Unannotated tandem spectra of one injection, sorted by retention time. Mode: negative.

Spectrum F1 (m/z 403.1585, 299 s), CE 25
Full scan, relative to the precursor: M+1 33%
403.1553 (rel. 999)
354.1234 (rel. 337)
290.8947 (rel. 384)
213.0257 (rel. 367)
198.9212 (rel. 476)
154.9316 (rel. 434)
115.9195 (rel. 621)
99.9245 (rel. 965)

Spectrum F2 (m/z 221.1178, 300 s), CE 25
221.1171 (rel. 936)
177.0911 (rel. 528)
177.0343 (rel. 475)
152.0469 (rel. 999)
80.0752 (rel. 232)

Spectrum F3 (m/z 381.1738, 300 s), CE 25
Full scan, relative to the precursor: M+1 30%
381.1737 (rel. 999)
369.1735 (rel. 26)
363.1606 (rel. 11)
351.1624 (rel. 15)
337.1843 (rel. 18)
301.2238 (rel. 14)
226.9469 (rel. 14)
116.9274 (rel. 224)
115.9198 (rel. 60)
99.9247 (rel. 86)

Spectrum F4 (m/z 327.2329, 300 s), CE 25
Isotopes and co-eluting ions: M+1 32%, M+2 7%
327.2299 (rel. 999)
301.2160 (rel. 261)
283.2429 (rel. 732)
281.2487 (rel. 265)
263.8344 (rel. 144)
229.2698 (rel. 219)
229.1964 (rel. 167)
223.9841 (rel. 169)
113.0401 (rel. 145)
75.0081 (rel. 242)

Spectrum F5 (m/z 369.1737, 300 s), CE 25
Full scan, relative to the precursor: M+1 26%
369.1736 (rel. 999)
366.9396 (rel. 20)
357.1731 (rel. 32)
325.1834 (rel. 20)
262.8247 (rel. 18)
174.9556 (rel. 33)
164.9269 (rel. 68)
116.9273 (rel. 211)
115.9194 (rel. 30)
99.9249 (rel. 49)

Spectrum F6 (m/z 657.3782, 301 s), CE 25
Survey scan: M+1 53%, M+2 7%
286.1861 (rel. 23)
224.7464 (rel. 21)
144.8951 (rel. 26)
112.9846 (rel. 999)

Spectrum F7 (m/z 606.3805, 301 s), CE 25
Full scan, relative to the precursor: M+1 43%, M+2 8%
243.9588 (rel. 999)
212.4690 (rel. 805)
81.3525 (rel. 910)
78.2920 (rel. 795)

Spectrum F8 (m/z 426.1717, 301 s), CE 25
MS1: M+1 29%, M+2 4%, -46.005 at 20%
381.1736 (rel. 999)
230.2139 (rel. 117)
144.9225 (rel. 282)
116.9276 (rel. 211)
115.9196 (rel. 806)
99.9244 (rel. 728)

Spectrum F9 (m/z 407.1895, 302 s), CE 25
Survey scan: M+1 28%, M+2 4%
407.1891 (rel. 999)
227.9393 (rel. 64)
227.9183 (rel. 59)
116.9276 (rel. 274)
115.9198 (rel. 120)
99.9245 (rel. 166)

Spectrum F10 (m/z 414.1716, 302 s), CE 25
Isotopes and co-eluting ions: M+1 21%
369.1734 (rel. 999)
310.6791 (rel. 122)
301.2165 (rel. 419)
144.9217 (rel. 182)
116.9275 (rel. 212)
115.9198 (rel. 732)
99.9247 (rel. 627)

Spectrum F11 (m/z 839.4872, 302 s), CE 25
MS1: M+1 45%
839.4871 (rel. 246)
734.5596 (rel. 121)
503.5796 (rel. 128)
327.2332 (rel. 491)
324.9108 (rel. 145)
301.2182 (rel. 999)
283.2406 (rel. 225)
257.2267 (rel. 127)
244.2103 (rel. 105)
226.8024 (rel. 335)

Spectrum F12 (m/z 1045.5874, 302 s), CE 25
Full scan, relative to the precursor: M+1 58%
612.4246 (rel. 173)
583.4973 (rel. 151)
366.9801 (rel. 212)
363.7126 (rel. 182)
301.2324 (rel. 193)
140.0979 (rel. 167)
112.9843 (rel. 999)

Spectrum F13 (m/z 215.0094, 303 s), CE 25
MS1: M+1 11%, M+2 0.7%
215.1275 (rel. 11)
215.0092 (rel. 999)
214.9597 (rel. 9)

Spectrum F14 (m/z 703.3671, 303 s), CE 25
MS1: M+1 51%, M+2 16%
158.9746 (rel. 939)
115.9197 (rel. 999)
100.9325 (rel. 105)
99.9243 (rel. 29)

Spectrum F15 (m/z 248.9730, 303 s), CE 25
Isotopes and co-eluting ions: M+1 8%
248.9728 (rel. 999)
226.9081 (rel. 6)
180.9115 (rel. 8)
112.9845 (rel. 58)

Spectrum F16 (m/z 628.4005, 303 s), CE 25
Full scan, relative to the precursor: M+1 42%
492.3415 (rel. 445)
485.0364 (rel. 318)
311.3598 (rel. 275)
301.2324 (rel. 999)
277.1207 (rel. 835)
146.9035 (rel. 306)
130.8991 (rel. 313)
84.0075 (rel. 394)

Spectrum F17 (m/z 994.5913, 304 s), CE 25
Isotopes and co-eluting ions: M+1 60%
981.5991 (rel. 559)
301.2330 (rel. 751)
227.0840 (rel. 999)
227.0595 (rel. 941)
214.0430 (rel. 489)
111.1058 (rel. 460)
110.9410 (rel. 480)
110.8820 (rel. 475)

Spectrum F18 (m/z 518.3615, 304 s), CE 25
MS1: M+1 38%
518.3604 (rel. 999)
301.2350 (rel. 452)
98.2763 (rel. 136)
76.5717 (rel. 173)

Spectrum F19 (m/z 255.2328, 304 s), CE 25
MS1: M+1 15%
255.2326 (rel. 999)
186.9287 (rel. 37)

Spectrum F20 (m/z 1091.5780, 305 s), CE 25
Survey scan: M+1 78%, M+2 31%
974.4581 (rel. 44)
394.4468 (rel. 43)
301.2090 (rel. 83)
227.2450 (rel. 57)
227.2223 (rel. 85)
158.9745 (rel. 606)
115.9196 (rel. 999)
110.9313 (rel. 45)
100.9329 (rel. 55)
77.0746 (rel. 40)

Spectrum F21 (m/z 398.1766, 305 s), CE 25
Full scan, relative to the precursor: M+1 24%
398.1764 (rel. 283)
372.1985 (rel. 999)
301.2344 (rel. 333)
301.1985 (rel. 124)
218.9249 (rel. 119)
146.1925 (rel. 130)
116.9276 (rel. 557)
115.9194 (rel. 416)
110.9365 (rel. 160)
99.9245 (rel. 290)

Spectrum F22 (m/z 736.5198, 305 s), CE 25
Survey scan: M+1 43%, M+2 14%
736.5187 (rel. 999)
678.0044 (rel. 45)
627.5568 (rel. 47)
469.3416 (rel. 49)
301.2228 (rel. 74)
218.0503 (rel. 45)
202.1319 (rel. 41)
168.9874 (rel. 43)

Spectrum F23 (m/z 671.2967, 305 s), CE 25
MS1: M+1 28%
615.2904 (rel. 92)
213.2665 (rel. 82)
168.0399 (rel. 88)
126.9040 (rel. 999)
90.8809 (rel. 73)

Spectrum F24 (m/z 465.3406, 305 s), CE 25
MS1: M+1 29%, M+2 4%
465.3408 (rel. 999)

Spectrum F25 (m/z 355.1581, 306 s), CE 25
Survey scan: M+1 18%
355.1580 (rel. 999)
311.1680 (rel. 30)
301.2114 (rel. 33)
215.0859 (rel. 21)
172.8464 (rel. 19)
116.9275 (rel. 251)
115.9194 (rel. 72)
99.9244 (rel. 57)
83.0074 (rel. 21)

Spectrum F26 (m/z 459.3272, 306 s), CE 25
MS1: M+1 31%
459.3268 (rel. 999)
427.1382 (rel. 33)
403.2866 (rel. 14)
369.2207 (rel. 16)
303.8378 (rel. 15)
230.7681 (rel. 20)
174.9557 (rel. 22)
92.0033 (rel. 13)
88.0645 (rel. 13)

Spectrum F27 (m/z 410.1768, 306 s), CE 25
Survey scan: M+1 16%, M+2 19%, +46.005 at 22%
410.1819 (rel. 199)
384.1975 (rel. 999)
301.2398 (rel. 226)
301.2065 (rel. 358)
140.9956 (rel. 149)
119.9300 (rel. 145)
116.9277 (rel. 420)
115.9199 (rel. 278)

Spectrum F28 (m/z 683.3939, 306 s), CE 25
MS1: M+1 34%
415.8155 (rel. 33)
415.7500 (rel. 30)
301.2326 (rel. 40)
301.1967 (rel. 35)
249.7683 (rel. 27)
249.1384 (rel. 27)
227.7461 (rel. 47)
139.0064 (rel. 59)
112.9845 (rel. 999)
98.0176 (rel. 27)

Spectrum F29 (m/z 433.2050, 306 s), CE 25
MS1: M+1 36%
433.2043 (rel. 999)
429.1753 (rel. 131)
306.2055 (rel. 88)
301.2278 (rel. 296)
292.2243 (rel. 78)
181.8336 (rel. 75)
175.8750 (rel. 81)
116.9274 (rel. 208)
115.9197 (rel. 163)
99.9246 (rel. 244)

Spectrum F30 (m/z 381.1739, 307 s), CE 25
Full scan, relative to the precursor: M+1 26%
381.1737 (rel. 999)
369.1731 (rel. 23)
337.1844 (rel. 16)
301.2179 (rel. 10)
229.0528 (rel. 11)
117.9363 (rel. 10)
116.9275 (rel. 180)
115.9198 (rel. 53)
100.9323 (rel. 12)
99.9247 (rel. 82)

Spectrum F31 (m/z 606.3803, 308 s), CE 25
606.3845 (rel. 999)
301.2252 (rel. 197)
278.1245 (rel. 564)
277.1227 (rel. 763)
140.1067 (rel. 106)

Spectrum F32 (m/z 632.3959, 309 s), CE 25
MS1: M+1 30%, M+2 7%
301.2234 (rel. 999)
169.1065 (rel. 341)
98.2743 (rel. 455)

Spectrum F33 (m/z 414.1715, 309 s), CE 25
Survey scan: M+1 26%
383.6587 (rel. 174)
369.1730 (rel. 999)
301.2117 (rel. 201)
227.8074 (rel. 473)
168.0480 (rel. 153)
144.9226 (rel. 230)
115.9198 (rel. 723)
103.1255 (rel. 171)
99.9245 (rel. 644)

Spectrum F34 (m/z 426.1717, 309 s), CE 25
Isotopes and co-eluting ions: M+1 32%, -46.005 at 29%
381.1734 (rel. 999)
374.9869 (rel. 117)
301.2258 (rel. 205)
226.7945 (rel. 178)
144.9228 (rel. 350)
116.9274 (rel. 137)
115.9197 (rel. 713)
99.9248 (rel. 650)

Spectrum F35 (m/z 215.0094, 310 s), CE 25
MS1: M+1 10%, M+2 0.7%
215.1279 (rel. 12)
215.0573 (rel. 7)
215.0483 (rel. 6)
215.0092 (rel. 999)
214.9598 (rel. 7)

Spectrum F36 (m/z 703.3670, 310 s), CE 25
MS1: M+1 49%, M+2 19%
158.9746 (rel. 933)
116.9276 (rel. 28)
115.9197 (rel. 999)
100.9325 (rel. 104)
99.9243 (rel. 29)

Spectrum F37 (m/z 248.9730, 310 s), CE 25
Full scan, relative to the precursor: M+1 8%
248.9729 (rel. 999)
154.9727 (rel. 8)
112.9846 (rel. 54)

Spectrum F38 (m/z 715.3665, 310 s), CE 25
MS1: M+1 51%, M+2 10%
301.2155 (rel. 104)
158.9743 (rel. 999)
144.9929 (rel. 78)
115.9196 (rel. 926)
100.9326 (rel. 123)
96.9052 (rel. 65)

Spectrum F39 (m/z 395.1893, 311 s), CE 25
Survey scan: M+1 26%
395.1899 (rel. 999)
383.1860 (rel. 20)
357.1811 (rel. 17)
190.9280 (rel. 56)
174.9557 (rel. 40)
155.0339 (rel. 17)
117.9346 (rel. 18)
116.9276 (rel. 209)
115.9196 (rel. 70)
99.9251 (rel. 73)

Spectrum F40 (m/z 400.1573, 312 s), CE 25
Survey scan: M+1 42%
355.1570 (rel. 999)
304.1875 (rel. 277)
301.2171 (rel. 753)
297.7999 (rel. 339)
184.9250 (rel. 258)
130.0561 (rel. 284)
115.9199 (rel. 679)
99.9247 (rel. 715)

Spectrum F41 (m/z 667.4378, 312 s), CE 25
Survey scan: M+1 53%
549.3976 (rel. 172)
301.2183 (rel. 358)
226.8052 (rel. 573)
158.9745 (rel. 999)
115.9196 (rel. 934)

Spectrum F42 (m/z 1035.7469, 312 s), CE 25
465.3404 (rel. 999)
403.7997 (rel. 73)
305.0889 (rel. 71)
304.0183 (rel. 72)

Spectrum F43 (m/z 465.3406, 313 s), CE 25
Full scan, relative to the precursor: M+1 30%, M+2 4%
465.3407 (rel. 999)
301.2299 (rel. 5)

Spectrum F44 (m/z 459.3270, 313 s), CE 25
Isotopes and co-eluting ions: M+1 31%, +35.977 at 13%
459.3268 (rel. 999)
427.1379 (rel. 26)
291.2873 (rel. 13)
231.0899 (rel. 16)
174.9556 (rel. 30)
144.8990 (rel. 12)

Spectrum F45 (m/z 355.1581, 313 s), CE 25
355.1579 (rel. 999)
325.1853 (rel. 26)
311.1682 (rel. 31)
310.2485 (rel. 27)
301.2258 (rel. 26)
230.7765 (rel. 39)
116.9273 (rel. 189)
115.9195 (rel. 67)
107.0232 (rel. 24)
99.9248 (rel. 62)

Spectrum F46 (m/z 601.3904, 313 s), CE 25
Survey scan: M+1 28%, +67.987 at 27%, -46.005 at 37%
465.3391 (rel. 744)
368.8291 (rel. 311)
368.4326 (rel. 317)
301.2297 (rel. 379)
277.1230 (rel. 999)
231.2248 (rel. 490)
168.0468 (rel. 384)

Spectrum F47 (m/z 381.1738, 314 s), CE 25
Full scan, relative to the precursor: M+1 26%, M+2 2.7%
381.1736 (rel. 999)
369.1738 (rel. 33)
301.2329 (rel. 13)
229.2672 (rel. 16)
211.8887 (rel. 10)
116.9275 (rel. 252)
115.9198 (rel. 60)
99.9247 (rel. 110)

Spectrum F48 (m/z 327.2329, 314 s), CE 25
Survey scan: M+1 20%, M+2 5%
327.2293 (rel. 999)
301.2327 (rel. 272)
287.7657 (rel. 130)
283.2443 (rel. 666)
281.2476 (rel. 195)
174.9560 (rel. 168)
146.9377 (rel. 218)

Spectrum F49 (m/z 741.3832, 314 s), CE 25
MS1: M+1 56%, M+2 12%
301.2239 (rel. 88)
226.9355 (rel. 122)
176.9130 (rel. 49)
162.0658 (rel. 38)
158.9746 (rel. 836)
115.9196 (rel. 999)
100.9328 (rel. 72)

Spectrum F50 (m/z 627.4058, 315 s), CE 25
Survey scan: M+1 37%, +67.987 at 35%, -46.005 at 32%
581.0026 (rel. 325)
356.4019 (rel. 297)
321.2819 (rel. 415)
301.2160 (rel. 489)
280.8471 (rel. 262)
277.1229 (rel. 999)
270.8141 (rel. 314)
227.7453 (rel. 657)
133.8723 (rel. 241)
114.9619 (rel. 276)

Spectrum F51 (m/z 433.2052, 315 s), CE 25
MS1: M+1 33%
433.2047 (rel. 999)
301.2436 (rel. 137)
116.9277 (rel. 250)
115.9202 (rel. 135)
110.8536 (rel. 85)
99.9249 (rel. 290)

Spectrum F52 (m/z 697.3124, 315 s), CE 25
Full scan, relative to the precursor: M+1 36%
494.6613 (rel. 105)
311.8795 (rel. 99)
301.2086 (rel. 220)
189.0072 (rel. 93)
146.9130 (rel. 92)
126.9041 (rel. 999)
86.9097 (rel. 99)

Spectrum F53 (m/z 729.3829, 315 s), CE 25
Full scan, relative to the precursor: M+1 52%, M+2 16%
301.2347 (rel. 26)
158.9746 (rel. 925)
116.9274 (rel. 21)
115.9197 (rel. 999)
100.9325 (rel. 80)
99.9246 (rel. 29)

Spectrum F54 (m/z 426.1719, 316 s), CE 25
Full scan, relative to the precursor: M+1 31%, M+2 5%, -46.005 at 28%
381.1740 (rel. 999)
369.2395 (rel. 259)
330.8943 (rel. 201)
301.2370 (rel. 413)
301.2031 (rel. 275)
299.7823 (rel. 223)
144.9231 (rel. 228)
116.9274 (rel. 322)
115.9196 (rel. 906)
99.9248 (rel. 888)

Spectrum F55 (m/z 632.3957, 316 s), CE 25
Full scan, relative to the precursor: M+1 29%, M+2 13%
301.2416 (rel. 481)
301.2090 (rel. 907)
226.7499 (rel. 999)
176.0665 (rel. 529)
84.9147 (rel. 514)

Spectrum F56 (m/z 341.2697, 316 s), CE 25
301.2267 (rel. 423)
297.2427 (rel. 524)
283.9843 (rel. 214)
283.2640 (rel. 438)
239.0428 (rel. 232)
227.2514 (rel. 464)
222.8403 (rel. 454)
115.9190 (rel. 279)
93.9144 (rel. 213)
75.0076 (rel. 999)

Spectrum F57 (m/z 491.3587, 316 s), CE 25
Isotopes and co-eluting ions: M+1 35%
491.3569 (rel. 999)
348.1563 (rel. 155)
301.2182 (rel. 448)
279.1842 (rel. 168)
235.1001 (rel. 170)

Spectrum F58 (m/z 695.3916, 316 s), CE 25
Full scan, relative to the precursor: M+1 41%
301.2216 (rel. 285)
215.0993 (rel. 101)
210.9600 (rel. 106)
112.9844 (rel. 999)
98.8802 (rel. 96)

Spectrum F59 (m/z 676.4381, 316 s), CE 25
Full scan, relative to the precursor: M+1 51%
551.8537 (rel. 209)
395.2388 (rel. 209)
395.1889 (rel. 999)
381.1730 (rel. 812)
301.2390 (rel. 360)
301.2016 (rel. 360)
262.8203 (rel. 171)
112.9847 (rel. 203)
103.8536 (rel. 181)

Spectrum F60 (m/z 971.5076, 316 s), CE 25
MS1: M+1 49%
971.5128 (rel. 446)
481.2355 (rel. 304)
433.2388 (rel. 388)
404.0386 (rel. 185)
335.7962 (rel. 190)
196.1333 (rel. 224)
161.1662 (rel. 184)
152.9949 (rel. 999)
102.9547 (rel. 199)
86.1147 (rel. 185)

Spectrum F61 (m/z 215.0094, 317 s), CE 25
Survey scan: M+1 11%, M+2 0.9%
215.1272 (rel. 9)
215.0574 (rel. 6)
215.0480 (rel. 6)
215.0092 (rel. 999)
214.9600 (rel. 8)

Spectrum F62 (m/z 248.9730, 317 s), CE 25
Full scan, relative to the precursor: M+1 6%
248.9729 (rel. 999)
180.9119 (rel. 5)
154.9729 (rel. 9)
112.9845 (rel. 47)

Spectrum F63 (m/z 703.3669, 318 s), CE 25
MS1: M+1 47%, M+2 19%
444.5379 (rel. 83)
301.2378 (rel. 130)
265.8520 (rel. 92)
226.7908 (rel. 278)
158.9746 (rel. 959)
130.0765 (rel. 80)
115.9196 (rel. 999)
100.9324 (rel. 73)
93.8650 (rel. 74)
81.0773 (rel. 82)

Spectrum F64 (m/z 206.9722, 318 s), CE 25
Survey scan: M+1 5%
206.9722 (rel. 566)
199.1428 (rel. 33)
164.8940 (rel. 41)
163.1119 (rel. 41)
163.0752 (rel. 62)
163.0034 (rel. 59)
162.9819 (rel. 999)
139.0062 (rel. 38)
121.0283 (rel. 74)
118.9920 (rel. 154)

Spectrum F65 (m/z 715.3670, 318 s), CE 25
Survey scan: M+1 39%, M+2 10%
341.9715 (rel. 257)
203.4186 (rel. 302)
158.9745 (rel. 849)
153.5953 (rel. 227)
115.9194 (rel. 999)
91.5898 (rel. 229)
87.6555 (rel. 261)
78.6724 (rel. 349)

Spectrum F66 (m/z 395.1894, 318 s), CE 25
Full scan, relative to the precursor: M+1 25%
395.1894 (rel. 999)
383.1905 (rel. 28)
351.2001 (rel. 18)
301.2210 (rel. 43)
190.9281 (rel. 17)
174.9548 (rel. 28)
116.9274 (rel. 199)
115.9194 (rel. 65)
110.9385 (rel. 15)
99.9246 (rel. 75)

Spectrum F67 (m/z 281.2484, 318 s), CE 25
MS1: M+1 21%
281.2482 (rel. 999)
176.0099 (rel. 8)
162.8729 (rel. 8)

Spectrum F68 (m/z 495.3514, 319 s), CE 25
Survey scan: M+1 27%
495.3515 (rel. 999)
301.2225 (rel. 89)
259.0417 (rel. 40)
226.5997 (rel. 78)
226.5784 (rel. 59)

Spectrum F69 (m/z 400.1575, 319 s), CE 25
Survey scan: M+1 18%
355.1570 (rel. 960)
345.4272 (rel. 437)
301.8043 (rel. 328)
144.9230 (rel. 396)
115.9192 (rel. 999)
99.9249 (rel. 719)

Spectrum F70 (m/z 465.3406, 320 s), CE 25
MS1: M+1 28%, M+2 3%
465.3416 (rel. 999)
349.8362 (rel. 13)
135.8830 (rel. 10)
110.9330 (rel. 12)

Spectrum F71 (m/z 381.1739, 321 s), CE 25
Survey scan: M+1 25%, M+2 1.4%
381.1737 (rel. 999)
377.1397 (rel. 17)
369.1742 (rel. 35)
351.1646 (rel. 19)
337.1817 (rel. 12)
229.2655 (rel. 14)
116.9275 (rel. 236)
115.9198 (rel. 67)
100.9329 (rel. 12)
99.9247 (rel. 104)

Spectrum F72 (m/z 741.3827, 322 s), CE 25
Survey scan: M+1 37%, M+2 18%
301.2288 (rel. 287)
168.0363 (rel. 262)
158.9742 (rel. 963)
115.9196 (rel. 999)
110.9283 (rel. 221)

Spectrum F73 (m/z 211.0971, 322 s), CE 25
211.0977 (rel. 999)
182.9546 (rel. 203)
167.1429 (rel. 830)
167.1068 (rel. 711)
167.0704 (rel. 378)
166.9586 (rel. 241)
99.9537 (rel. 207)
99.0438 (rel. 246)
83.9283 (rel. 223)

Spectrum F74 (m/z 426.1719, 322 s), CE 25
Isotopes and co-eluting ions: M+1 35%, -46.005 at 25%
381.1740 (rel. 999)
301.2192 (rel. 506)
144.9228 (rel. 461)
115.9199 (rel. 929)
110.9376 (rel. 177)
110.1354 (rel. 152)
99.9245 (rel. 813)
81.0753 (rel. 144)

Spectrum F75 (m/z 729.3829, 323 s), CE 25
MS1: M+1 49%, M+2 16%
603.5457 (rel. 71)
229.0384 (rel. 156)
189.1412 (rel. 69)
180.0463 (rel. 62)
158.9747 (rel. 824)
140.1053 (rel. 80)
115.9197 (rel. 999)
100.9323 (rel. 97)

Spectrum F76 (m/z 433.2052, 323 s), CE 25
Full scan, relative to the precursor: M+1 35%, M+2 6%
433.2049 (rel. 999)
351.0174 (rel. 89)
301.2262 (rel. 195)
119.1179 (rel. 116)
116.9276 (rel. 304)
115.9199 (rel. 170)
110.9375 (rel. 103)
99.9247 (rel. 205)

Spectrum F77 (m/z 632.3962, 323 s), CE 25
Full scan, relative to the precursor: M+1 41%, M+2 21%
563.7407 (rel. 819)
514.0470 (rel. 999)
470.3051 (rel. 717)
355.4084 (rel. 802)
159.1357 (rel. 787)
145.9207 (rel. 736)
110.9436 (rel. 764)

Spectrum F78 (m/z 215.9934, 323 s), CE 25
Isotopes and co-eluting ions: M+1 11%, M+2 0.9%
215.9927 (rel. 999)
144.0080 (rel. 20)

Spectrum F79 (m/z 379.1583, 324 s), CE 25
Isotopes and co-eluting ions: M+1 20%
379.1573 (rel. 999)
242.9424 (rel. 114)
174.9553 (rel. 810)
144.9051 (rel. 46)
116.9276 (rel. 336)
115.9192 (rel. 104)
99.9248 (rel. 220)

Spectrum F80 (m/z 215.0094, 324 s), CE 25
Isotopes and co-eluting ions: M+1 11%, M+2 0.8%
215.1273 (rel. 10)
215.0572 (rel. 6)
215.0479 (rel. 7)
215.0091 (rel. 999)
214.9596 (rel. 7)

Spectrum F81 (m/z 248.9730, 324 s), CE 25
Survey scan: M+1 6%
248.9727 (rel. 999)
154.9728 (rel. 9)
112.9845 (rel. 45)

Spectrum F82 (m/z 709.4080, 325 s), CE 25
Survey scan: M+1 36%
511.8908 (rel. 83)
431.9984 (rel. 84)
301.2326 (rel. 98)
227.0417 (rel. 148)
168.0440 (rel. 77)
112.9844 (rel. 999)

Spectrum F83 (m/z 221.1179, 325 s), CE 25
221.1171 (rel. 989)
177.0336 (rel. 544)
164.9115 (rel. 264)
152.0469 (rel. 999)

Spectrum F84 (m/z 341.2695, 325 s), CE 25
301.2238 (rel. 288)
299.1025 (rel. 222)
297.2433 (rel. 562)
283.2643 (rel. 289)
281.0875 (rel. 335)
239.0423 (rel. 305)
141.0492 (rel. 205)
115.9196 (rel. 235)
86.0126 (rel. 229)
75.0077 (rel. 999)

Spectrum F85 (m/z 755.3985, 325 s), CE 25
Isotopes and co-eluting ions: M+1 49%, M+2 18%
521.2628 (rel. 56)
239.1817 (rel. 47)
168.0454 (rel. 50)
158.9745 (rel. 999)
133.0597 (rel. 45)
115.9196 (rel. 940)
100.9323 (rel. 68)
75.0546 (rel. 45)

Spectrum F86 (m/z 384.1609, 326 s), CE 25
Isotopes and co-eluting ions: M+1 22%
358.1817 (rel. 999)
324.1104 (rel. 272)
126.8356 (rel. 236)
116.9278 (rel. 667)
115.9201 (rel. 298)
110.9399 (rel. 262)
99.9247 (rel. 620)

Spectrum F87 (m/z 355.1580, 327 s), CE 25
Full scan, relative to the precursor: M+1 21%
355.1577 (rel. 999)
343.1591 (rel. 29)
319.1345 (rel. 22)
231.1032 (rel. 26)
199.8077 (rel. 22)
191.8533 (rel. 21)
131.0173 (rel. 24)
116.9274 (rel. 245)
115.9195 (rel. 42)
99.9245 (rel. 89)

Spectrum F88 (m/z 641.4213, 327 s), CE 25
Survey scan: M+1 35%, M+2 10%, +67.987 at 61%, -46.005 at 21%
472.2829 (rel. 92)
384.3715 (rel. 111)
335.2964 (rel. 152)
301.2296 (rel. 187)
277.1227 (rel. 999)
226.8081 (rel. 312)
168.0338 (rel. 106)
75.9519 (rel. 99)

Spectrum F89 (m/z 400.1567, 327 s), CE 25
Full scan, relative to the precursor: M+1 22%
355.1573 (rel. 999)
174.2263 (rel. 261)
154.0251 (rel. 234)
115.9197 (rel. 705)
115.1001 (rel. 252)
99.9248 (rel. 766)

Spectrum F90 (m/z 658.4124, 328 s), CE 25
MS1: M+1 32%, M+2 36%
612.3959 (rel. 767)
442.3921 (rel. 871)
344.6249 (rel. 825)
230.3229 (rel. 999)
206.6288 (rel. 756)
177.0963 (rel. 781)
89.5271 (rel. 779)
87.6537 (rel. 803)

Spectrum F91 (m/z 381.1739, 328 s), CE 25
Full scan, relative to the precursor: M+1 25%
381.1734 (rel. 999)
369.1724 (rel. 25)
337.1817 (rel. 20)
301.2081 (rel. 17)
226.9305 (rel. 40)
128.1530 (rel. 16)
116.9274 (rel. 213)
115.9195 (rel. 74)
105.9633 (rel. 14)
99.9248 (rel. 95)

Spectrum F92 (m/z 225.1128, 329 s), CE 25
225.1119 (rel. 999)
207.1028 (rel. 211)
181.1590 (rel. 195)
181.1229 (rel. 345)
163.1119 (rel. 158)

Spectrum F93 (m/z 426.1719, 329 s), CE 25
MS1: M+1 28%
381.1758 (rel. 999)
237.1819 (rel. 191)
229.9164 (rel. 233)
229.0374 (rel. 381)
144.9224 (rel. 282)
115.9196 (rel. 624)
99.9245 (rel. 644)
75.0999 (rel. 200)

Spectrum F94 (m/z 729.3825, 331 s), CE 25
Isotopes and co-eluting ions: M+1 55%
589.4852 (rel. 218)
489.3514 (rel. 244)
410.4289 (rel. 221)
301.2262 (rel. 232)
228.0583 (rel. 257)
228.0351 (rel. 396)
158.9744 (rel. 876)
115.9196 (rel. 999)
86.1081 (rel. 240)

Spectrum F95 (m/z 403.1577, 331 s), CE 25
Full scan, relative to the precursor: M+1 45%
403.1562 (rel. 999)
301.2311 (rel. 341)
258.7132 (rel. 333)
154.9316 (rel. 395)
115.9195 (rel. 390)
99.9243 (rel. 601)
91.9326 (rel. 374)

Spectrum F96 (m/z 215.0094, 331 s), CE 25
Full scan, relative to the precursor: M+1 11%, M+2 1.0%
215.1279 (rel. 9)
215.0583 (rel. 8)
215.0483 (rel. 6)
215.0092 (rel. 999)
214.9704 (rel. 5)
214.9610 (rel. 5)

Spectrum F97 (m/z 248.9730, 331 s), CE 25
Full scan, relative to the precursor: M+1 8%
248.9728 (rel. 999)
154.9728 (rel. 8)
112.9845 (rel. 49)

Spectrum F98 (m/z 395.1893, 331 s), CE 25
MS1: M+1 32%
395.1909 (rel. 999)
301.2125 (rel. 84)
254.7673 (rel. 34)
174.9554 (rel. 30)
116.9272 (rel. 176)
115.9196 (rel. 69)
99.9246 (rel. 57)
84.9810 (rel. 25)

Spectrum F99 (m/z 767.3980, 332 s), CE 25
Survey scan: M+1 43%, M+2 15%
671.7690 (rel. 253)
624.5951 (rel. 217)
619.0980 (rel. 215)
415.1881 (rel. 245)
396.1356 (rel. 204)
326.7641 (rel. 248)
227.2753 (rel. 413)
158.9741 (rel. 920)
144.9008 (rel. 194)
115.9199 (rel. 999)

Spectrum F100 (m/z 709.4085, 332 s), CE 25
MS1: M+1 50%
636.3851 (rel. 275)
234.7094 (rel. 362)
143.4194 (rel. 294)
112.9844 (rel. 999)
78.6680 (rel. 323)

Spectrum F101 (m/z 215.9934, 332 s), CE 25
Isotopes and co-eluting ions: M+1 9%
215.9932 (rel. 999)
144.0077 (rel. 22)

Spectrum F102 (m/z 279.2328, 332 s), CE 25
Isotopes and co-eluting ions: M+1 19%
279.2327 (rel. 999)
132.0605 (rel. 11)

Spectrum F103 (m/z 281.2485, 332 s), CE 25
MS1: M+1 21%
281.2483 (rel. 999)
99.1157 (rel. 10)

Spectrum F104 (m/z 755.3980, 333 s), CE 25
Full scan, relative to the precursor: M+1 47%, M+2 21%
306.3753 (rel. 163)
306.1896 (rel. 169)
301.2230 (rel. 625)
233.2448 (rel. 178)
158.9742 (rel. 938)
144.9002 (rel. 181)
115.9196 (rel. 999)

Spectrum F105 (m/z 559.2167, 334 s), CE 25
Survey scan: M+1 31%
559.2176 (rel. 999)
470.9082 (rel. 45)
438.8501 (rel. 45)
340.0710 (rel. 46)
331.3855 (rel. 52)
301.2216 (rel. 53)
244.3048 (rel. 44)
145.9517 (rel. 49)
110.9347 (rel. 50)
78.0385 (rel. 42)

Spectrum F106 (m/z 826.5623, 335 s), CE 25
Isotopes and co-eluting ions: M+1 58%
766.5349 (rel. 741)
303.2315 (rel. 999)
275.7277 (rel. 470)
230.9401 (rel. 441)
207.9215 (rel. 469)

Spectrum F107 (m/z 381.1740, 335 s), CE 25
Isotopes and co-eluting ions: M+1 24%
381.1736 (rel. 999)
369.1744 (rel. 40)
351.1632 (rel. 20)
337.1837 (rel. 16)
301.2285 (rel. 19)
226.9336 (rel. 38)
195.8493 (rel. 15)
116.9275 (rel. 201)
115.9197 (rel. 48)
99.9247 (rel. 95)

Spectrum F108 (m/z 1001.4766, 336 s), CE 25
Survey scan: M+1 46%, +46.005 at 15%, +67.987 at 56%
865.5024 (rel. 614)
371.7170 (rel. 134)
327.2317 (rel. 999)
301.2341 (rel. 395)
301.1978 (rel. 171)
283.2435 (rel. 233)
168.0646 (rel. 123)
153.8894 (rel. 127)
126.1322 (rel. 128)

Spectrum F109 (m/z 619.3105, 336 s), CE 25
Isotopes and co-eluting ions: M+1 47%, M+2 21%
373.9375 (rel. 734)
158.9745 (rel. 999)
132.8376 (rel. 769)
123.9322 (rel. 694)
115.9191 (rel. 936)
75.0745 (rel. 728)

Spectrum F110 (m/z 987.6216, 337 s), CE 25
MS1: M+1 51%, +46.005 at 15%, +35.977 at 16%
987.6170 (rel. 434)
969.6143 (rel. 999)
957.6163 (rel. 171)
751.4376 (rel. 556)
739.4398 (rel. 192)
533.2789 (rel. 387)
521.2742 (rel. 157)
301.2011 (rel. 132)
227.7959 (rel. 138)
205.1588 (rel. 142)

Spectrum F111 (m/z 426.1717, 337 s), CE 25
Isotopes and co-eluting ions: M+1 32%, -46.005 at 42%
381.1730 (rel. 999)
293.8730 (rel. 157)
144.9226 (rel. 423)
115.9194 (rel. 834)
99.9247 (rel. 728)

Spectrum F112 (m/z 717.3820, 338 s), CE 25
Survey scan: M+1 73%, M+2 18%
304.2148 (rel. 188)
301.2411 (rel. 189)
260.9872 (rel. 229)
173.8904 (rel. 202)
158.9751 (rel. 913)
144.8956 (rel. 199)
115.9196 (rel. 999)

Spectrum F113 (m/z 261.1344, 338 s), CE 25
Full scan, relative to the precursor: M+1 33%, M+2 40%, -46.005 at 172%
261.1345 (rel. 279)
187.0973 (rel. 999)
125.0965 (rel. 540)
90.9327 (rel. 216)

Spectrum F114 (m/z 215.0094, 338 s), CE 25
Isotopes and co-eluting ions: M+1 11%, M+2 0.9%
215.1279 (rel. 9)
215.0579 (rel. 8)
215.0482 (rel. 7)
215.0092 (rel. 999)
214.9598 (rel. 6)

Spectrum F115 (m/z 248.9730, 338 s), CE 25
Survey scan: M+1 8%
248.9729 (rel. 999)
154.9725 (rel. 12)
112.9846 (rel. 52)

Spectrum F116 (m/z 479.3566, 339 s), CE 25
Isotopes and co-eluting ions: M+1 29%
479.3562 (rel. 999)
397.9104 (rel. 13)
301.2299 (rel. 14)
187.0216 (rel. 14)
185.8544 (rel. 11)
168.0552 (rel. 13)
82.8908 (rel. 11)

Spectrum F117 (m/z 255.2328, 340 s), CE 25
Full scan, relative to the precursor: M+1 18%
255.2323 (rel. 999)
186.9286 (rel. 58)

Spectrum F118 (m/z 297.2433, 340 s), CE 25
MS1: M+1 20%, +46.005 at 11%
297.2429 (rel. 999)
284.8289 (rel. 33)
253.0871 (rel. 29)
250.1468 (rel. 32)
226.7798 (rel. 103)
99.0779 (rel. 35)

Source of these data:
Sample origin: Mus musculus
Acquired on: Thermo Q Exactive Plus Orbitrap
Method: negative mode, reversed phase C18
Material: liver
Treatment: 24 h fasting then N-acetylcysteine
Genotype: wild type
Time: 3 h NAC
Run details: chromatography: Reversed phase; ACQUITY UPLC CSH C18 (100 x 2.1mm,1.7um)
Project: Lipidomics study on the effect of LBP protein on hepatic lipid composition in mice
